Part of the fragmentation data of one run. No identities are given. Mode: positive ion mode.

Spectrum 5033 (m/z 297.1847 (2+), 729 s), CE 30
85.029 = 1.000
81.070 = 0.246
60.081 = 0.244
95.086 = 0.211
67.055 = 0.193
67.786 = 0.167
91.054 = 0.156
69.071 = 0.153
88.040 = 0.150
236.675 = 0.143
97.426 = 0.138
121.101 = 0.137
194.628 = 0.130
93.070 = 0.121
162.113 = 0.120
180.612 = 0.117
133.101 = 0.116
105.070 = 0.116
256.154 = 0.114
297.186 = 0.113
144.102 = 0.113
67.790 = 0.112

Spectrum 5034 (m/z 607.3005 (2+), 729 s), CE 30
89.060 = 1.000
206.058 = 0.868
133.086 = 0.782
193.050 = 0.697
110.036 = 0.494
302.079 = 0.360
87.044 = 0.358
149.024 = 0.347
184.045 = 0.335
177.112 = 0.322
237.076 = 0.289
385.092 = 0.272
429.119 = 0.267
206.559 = 0.220
102.068 = 0.185
221.139 = 0.137
88.023 = 0.136
302.580 = 0.132
124.081 = 0.120
281.103 = 0.114
473.146 = 0.113
117.091 = 0.107

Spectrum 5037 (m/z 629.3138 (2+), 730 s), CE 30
89.060 = 1.000
206.058 = 0.961
133.086 = 0.745
193.050 = 0.476
110.036 = 0.440
302.079 = 0.375
87.044 = 0.341
177.112 = 0.337
184.044 = 0.328
149.024 = 0.246
101.060 = 0.213
206.559 = 0.198
385.092 = 0.194
429.119 = 0.188
102.068 = 0.171
237.076 = 0.171
302.581 = 0.131
221.139 = 0.129
117.091 = 0.121
88.023 = 0.110
162.032 = 0.101
281.102 = 0.099

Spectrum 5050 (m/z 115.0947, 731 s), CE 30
68.408 = 1.000
97.424 = 0.890
112.336 = 0.372
74.571 = 0.324
92.295 = 0.312
107.884 = 0.306
81.877 = 0.299
63.825 = 0.288
55.349 = 0.270

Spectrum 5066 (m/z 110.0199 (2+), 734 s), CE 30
68.022 = 1.000
97.427 = 0.302
97.422 = 0.281
184.592 = 0.145
135.768 = 0.137
57.856 = 0.135
100.283 = 0.126

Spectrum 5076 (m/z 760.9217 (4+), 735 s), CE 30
302.079 = 1.000
237.076 = 0.411
385.092 = 0.383
302.581 = 0.354
429.118 = 0.246
221.139 = 0.219
621.160 = 0.196
281.102 = 0.185
577.135 = 0.179
325.128 = 0.107
473.144 = 0.106
756.920 = 0.106
280.065 = 0.103
386.095 = 0.102
665.187 = 0.091
756.671 = 0.081
757.164 = 0.077
303.082 = 0.075
369.156 = 0.071
265.165 = 0.069
622.164 = 0.065
283.175 = 0.063

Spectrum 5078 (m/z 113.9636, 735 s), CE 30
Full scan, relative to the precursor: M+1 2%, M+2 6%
97.427 = 1.000
75.456 = 0.240
72.823 = 0.205
83.246 = 0.204
101.679 = 0.202
85.062 = 0.199
50.544 = 0.184

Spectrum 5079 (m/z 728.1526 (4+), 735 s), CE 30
302.079 = 1.000
206.058 = 0.793
237.076 = 0.358
385.092 = 0.330
302.581 = 0.309
429.119 = 0.208
221.139 = 0.202
206.559 = 0.192
577.135 = 0.157
281.102 = 0.154
621.162 = 0.145
280.066 = 0.133
325.129 = 0.113
723.898 = 0.105
964.864 = 0.104
303.081 = 0.081
965.194 = 0.079
243.152 = 0.076
386.096 = 0.075
473.146 = 0.073
398.100 = 0.070
728.156 = 0.069

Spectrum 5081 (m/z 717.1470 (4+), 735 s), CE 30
302.079 = 1.000
206.058 = 0.755
302.581 = 0.351
237.076 = 0.312
385.092 = 0.273
221.139 = 0.187
429.119 = 0.179
206.559 = 0.166
281.102 = 0.148
577.135 = 0.135
621.162 = 0.124
199.125 = 0.113
950.187 = 0.110
280.066 = 0.097
712.890 = 0.091
325.129 = 0.089
473.145 = 0.086
303.082 = 0.078
950.513 = 0.074
398.100 = 0.068
665.187 = 0.065
386.097 = 0.063

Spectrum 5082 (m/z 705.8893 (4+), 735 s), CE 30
302.079 = 1.000
206.058 = 0.727
302.581 = 0.340
385.092 = 0.294
237.076 = 0.290
206.559 = 0.184
221.139 = 0.179
429.118 = 0.167
577.135 = 0.147
281.102 = 0.128
280.066 = 0.119
621.161 = 0.094
199.125 = 0.088
194.053 = 0.083
398.100 = 0.083
325.128 = 0.082
303.082 = 0.077
935.510 = 0.076
473.144 = 0.069
386.096 = 0.068
665.193 = 0.067
702.134 = 0.063

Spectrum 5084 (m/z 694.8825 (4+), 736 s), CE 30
302.079 = 1.000
193.050 = 0.704
206.058 = 0.686
302.580 = 0.337
385.092 = 0.277
237.076 = 0.267
429.118 = 0.169
206.559 = 0.168
221.139 = 0.163
577.135 = 0.126
281.102 = 0.125
280.066 = 0.102
621.162 = 0.100
303.082 = 0.091
194.053 = 0.080
325.128 = 0.080
199.125 = 0.079
920.833 = 0.077
398.100 = 0.073
473.145 = 0.066
386.096 = 0.058
856.814 = 0.057

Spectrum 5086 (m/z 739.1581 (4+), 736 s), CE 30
206.058 = 1.000
302.079 = 0.959
237.076 = 0.461
302.581 = 0.403
385.092 = 0.387
429.119 = 0.247
221.139 = 0.226
206.559 = 0.215
281.102 = 0.200
577.135 = 0.166
621.159 = 0.135
325.129 = 0.132
398.100 = 0.119
473.145 = 0.113
303.082 = 0.100
280.066 = 0.096
243.151 = 0.084
265.164 = 0.077
369.155 = 0.075
386.094 = 0.075
229.652 = 0.068
398.602 = 0.067

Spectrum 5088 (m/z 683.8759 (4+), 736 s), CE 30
302.079 = 1.000
206.058 = 0.637
193.050 = 0.589
302.581 = 0.364
237.076 = 0.254
385.092 = 0.250
206.559 = 0.180
221.139 = 0.178
429.118 = 0.142
281.102 = 0.128
577.135 = 0.126
280.066 = 0.120
199.125 = 0.092
303.082 = 0.086
621.163 = 0.082
473.144 = 0.078
325.128 = 0.076
398.100 = 0.076
194.053 = 0.074
324.091 = 0.059
386.095 = 0.058
906.156 = 0.056

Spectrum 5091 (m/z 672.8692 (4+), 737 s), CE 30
302.079 = 1.000
206.058 = 0.637
193.050 = 0.516
302.581 = 0.337
237.076 = 0.211
385.092 = 0.199
206.559 = 0.169
221.139 = 0.167
429.118 = 0.121
281.102 = 0.116
199.125 = 0.099
280.065 = 0.099
577.135 = 0.089
621.164 = 0.078
303.082 = 0.075
325.128 = 0.069
473.145 = 0.064
891.483 = 0.059
398.100 = 0.058
665.190 = 0.057
194.053 = 0.056
265.165 = 0.051

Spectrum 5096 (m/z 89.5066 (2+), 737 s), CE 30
113.964 = 1.000
87.004 = 0.831
131.974 = 0.590
72.938 = 0.255
98.512 = 0.216
96.009 = 0.155
154.990 = 0.147
108.958 = 0.129
77.999 = 0.062
55.935 = 0.056
115.964 = 0.050
75.496 = 0.042

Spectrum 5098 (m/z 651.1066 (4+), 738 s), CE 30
302.079 = 1.000
206.058 = 0.602
193.049 = 0.452
302.581 = 0.360
385.092 = 0.203
184.044 = 0.201
237.076 = 0.186
206.559 = 0.179
221.139 = 0.145
281.102 = 0.122
429.119 = 0.112
280.066 = 0.107
577.134 = 0.098
199.125 = 0.094
303.082 = 0.086
325.128 = 0.074
473.145 = 0.061
398.102 = 0.060
207.062 = 0.050
665.186 = 0.050
194.053 = 0.047
386.095 = 0.046

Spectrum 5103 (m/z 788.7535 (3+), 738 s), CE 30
302.079 = 1.000
193.050 = 0.994
206.058 = 0.687
237.076 = 0.443
302.581 = 0.374
177.112 = 0.356
385.092 = 0.336
184.044 = 0.284
621.161 = 0.259
577.135 = 0.227
429.118 = 0.214
788.752 = 0.164
221.139 = 0.163
281.102 = 0.158
206.559 = 0.156
280.065 = 0.152
325.128 = 0.106
782.748 = 0.103
194.053 = 0.098
665.188 = 0.097
622.164 = 0.094
386.096 = 0.089

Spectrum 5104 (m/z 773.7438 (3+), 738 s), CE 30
302.079 = 1.000
193.050 = 0.945
206.058 = 0.668
302.581 = 0.352
385.092 = 0.349
237.076 = 0.345
177.112 = 0.318
184.044 = 0.246
621.161 = 0.239
577.135 = 0.201
429.119 = 0.183
221.139 = 0.170
206.559 = 0.132
281.102 = 0.132
280.065 = 0.118
773.746 = 0.118
199.125 = 0.100
325.128 = 0.089
665.190 = 0.089
622.164 = 0.088
762.402 = 0.084
194.053 = 0.083

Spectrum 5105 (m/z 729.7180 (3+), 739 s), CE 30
302.079 = 1.000
193.050 = 0.996
206.058 = 0.721
237.076 = 0.395
385.092 = 0.365
302.581 = 0.354
177.112 = 0.344
184.044 = 0.258
621.161 = 0.225
429.118 = 0.214
577.135 = 0.211
206.559 = 0.173
221.139 = 0.144
281.102 = 0.139
280.065 = 0.114
194.053 = 0.110
718.374 = 0.105
665.187 = 0.101
724.378 = 0.085
622.165 = 0.081
398.100 = 0.080
473.144 = 0.080

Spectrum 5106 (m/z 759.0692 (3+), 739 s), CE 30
302.079 = 1.000
193.050 = 0.848
206.058 = 0.635
237.076 = 0.359
177.112 = 0.344
302.581 = 0.342
385.092 = 0.289
621.161 = 0.217
184.044 = 0.210
577.135 = 0.196
429.119 = 0.186
221.139 = 0.154
281.102 = 0.126
280.065 = 0.120
206.559 = 0.120
194.053 = 0.099
759.073 = 0.090
747.724 = 0.083
303.083 = 0.078
665.185 = 0.074
398.099 = 0.073
622.166 = 0.073

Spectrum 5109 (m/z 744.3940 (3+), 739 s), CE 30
302.079 = 1.000
193.050 = 0.805
206.058 = 0.554
237.076 = 0.367
302.581 = 0.351
177.112 = 0.299
385.092 = 0.291
184.044 = 0.206
621.161 = 0.172
577.135 = 0.166
221.139 = 0.165
206.559 = 0.158
429.119 = 0.152
280.066 = 0.144
281.102 = 0.133
665.187 = 0.096
194.053 = 0.086
739.054 = 0.086
744.392 = 0.082
325.129 = 0.076
473.146 = 0.074
199.125 = 0.073

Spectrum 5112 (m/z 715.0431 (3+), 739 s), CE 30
302.079 = 1.000
193.050 = 0.731
206.058 = 0.557
149.024 = 0.424
302.581 = 0.369
237.076 = 0.282
385.092 = 0.260
177.112 = 0.236
184.045 = 0.189
577.135 = 0.156
429.118 = 0.147
621.161 = 0.123
281.102 = 0.116
206.559 = 0.110
221.139 = 0.107
280.066 = 0.102
194.053 = 0.074
303.082 = 0.071
162.032 = 0.070
325.129 = 0.065
199.125 = 0.062
665.188 = 0.059

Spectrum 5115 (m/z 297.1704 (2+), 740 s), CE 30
180.102 = 1.000
166.086 = 0.921
126.091 = 0.364
234.628 = 0.300
168.102 = 0.213
154.076 = 0.201
303.171 = 0.167
235.636 = 0.129
124.076 = 0.093
125.084 = 0.084
343.165 = 0.081
344.170 = 0.074
97.425 = 0.072
291.171 = 0.066
131.073 = 0.063
235.130 = 0.061
172.087 = 0.058
83.086 = 0.058
81.070 = 0.055
95.086 = 0.049
181.105 = 0.049
167.090 = 0.049

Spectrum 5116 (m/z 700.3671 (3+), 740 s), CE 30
302.079 = 1.000
193.050 = 0.861
237.076 = 0.740
206.058 = 0.565
149.024 = 0.520
302.581 = 0.338
385.092 = 0.281
429.118 = 0.276
665.187 = 0.248
177.112 = 0.234
184.044 = 0.203
621.162 = 0.192
473.145 = 0.165
577.135 = 0.161
206.559 = 0.126
280.066 = 0.120
281.102 = 0.109
221.139 = 0.096
162.031 = 0.088
194.053 = 0.081
238.080 = 0.074
325.129 = 0.070

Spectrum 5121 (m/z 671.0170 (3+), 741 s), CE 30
302.079 = 1.000
193.050 = 0.513
206.058 = 0.498
302.581 = 0.336
149.023 = 0.292
177.112 = 0.226
385.092 = 0.185
184.044 = 0.169
237.076 = 0.165
206.559 = 0.130
221.139 = 0.111
577.135 = 0.106
280.066 = 0.106
429.119 = 0.097
281.102 = 0.088
621.161 = 0.082
303.082 = 0.080
398.101 = 0.059
162.031 = 0.059
194.053 = 0.057
665.187 = 0.052
199.125 = 0.051

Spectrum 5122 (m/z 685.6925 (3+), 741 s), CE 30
302.079 = 1.000
206.058 = 0.527
193.050 = 0.526
302.581 = 0.325
149.023 = 0.307
177.112 = 0.238
184.044 = 0.236
237.076 = 0.202
385.092 = 0.186
221.138 = 0.117
280.066 = 0.112
206.559 = 0.107
429.118 = 0.104
577.135 = 0.103
281.102 = 0.101
621.160 = 0.090
303.082 = 0.086
199.125 = 0.081
398.100 = 0.070
325.129 = 0.069
162.031 = 0.058
194.053 = 0.056

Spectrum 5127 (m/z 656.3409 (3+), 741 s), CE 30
302.079 = 1.000
206.058 = 0.526
193.050 = 0.485
302.581 = 0.345
149.023 = 0.266
177.112 = 0.261
237.076 = 0.199
385.092 = 0.189
184.044 = 0.173
281.102 = 0.128
206.559 = 0.119
221.138 = 0.113
429.118 = 0.105
280.066 = 0.102
577.134 = 0.101
303.083 = 0.072
325.129 = 0.066
621.161 = 0.066
398.100 = 0.063
199.125 = 0.056
194.053 = 0.055
155.099 = 0.050

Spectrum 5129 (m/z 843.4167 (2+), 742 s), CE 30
193.050 = 1.000
302.079 = 0.955
133.086 = 0.908
149.023 = 0.813
621.161 = 0.565
206.058 = 0.499
237.076 = 0.441
577.134 = 0.384
177.112 = 0.354
302.580 = 0.327
385.092 = 0.318
843.416 = 0.270
429.118 = 0.205
665.187 = 0.198
622.164 = 0.172
281.102 = 0.170
826.398 = 0.165
184.044 = 0.159
835.407 = 0.153
834.905 = 0.143
221.139 = 0.134
578.137 = 0.133

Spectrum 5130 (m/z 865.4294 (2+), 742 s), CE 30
193.050 = 1.000
302.079 = 0.949
133.086 = 0.910
149.023 = 0.880
206.058 = 0.535
621.161 = 0.511
177.112 = 0.372
865.431 = 0.359
237.076 = 0.354
302.581 = 0.337
577.134 = 0.336
385.092 = 0.298
857.419 = 0.207
665.187 = 0.204
184.044 = 0.196
856.919 = 0.184
429.118 = 0.183
622.164 = 0.173
221.138 = 0.157
281.102 = 0.141
848.412 = 0.138
280.066 = 0.136

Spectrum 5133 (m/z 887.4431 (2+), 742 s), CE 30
302.079 = 1.000
133.086 = 0.885
193.050 = 0.863
149.023 = 0.657
887.442 = 0.484
206.058 = 0.421
177.112 = 0.375
621.160 = 0.372
237.076 = 0.370
577.135 = 0.309
302.580 = 0.285
385.092 = 0.255
878.929 = 0.252
665.187 = 0.186
184.044 = 0.172
879.430 = 0.169
281.103 = 0.153
429.119 = 0.151
221.139 = 0.143
709.214 = 0.118
280.066 = 0.111
622.164 = 0.104

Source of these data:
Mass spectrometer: Thermo Scientific Q Exactive Plus
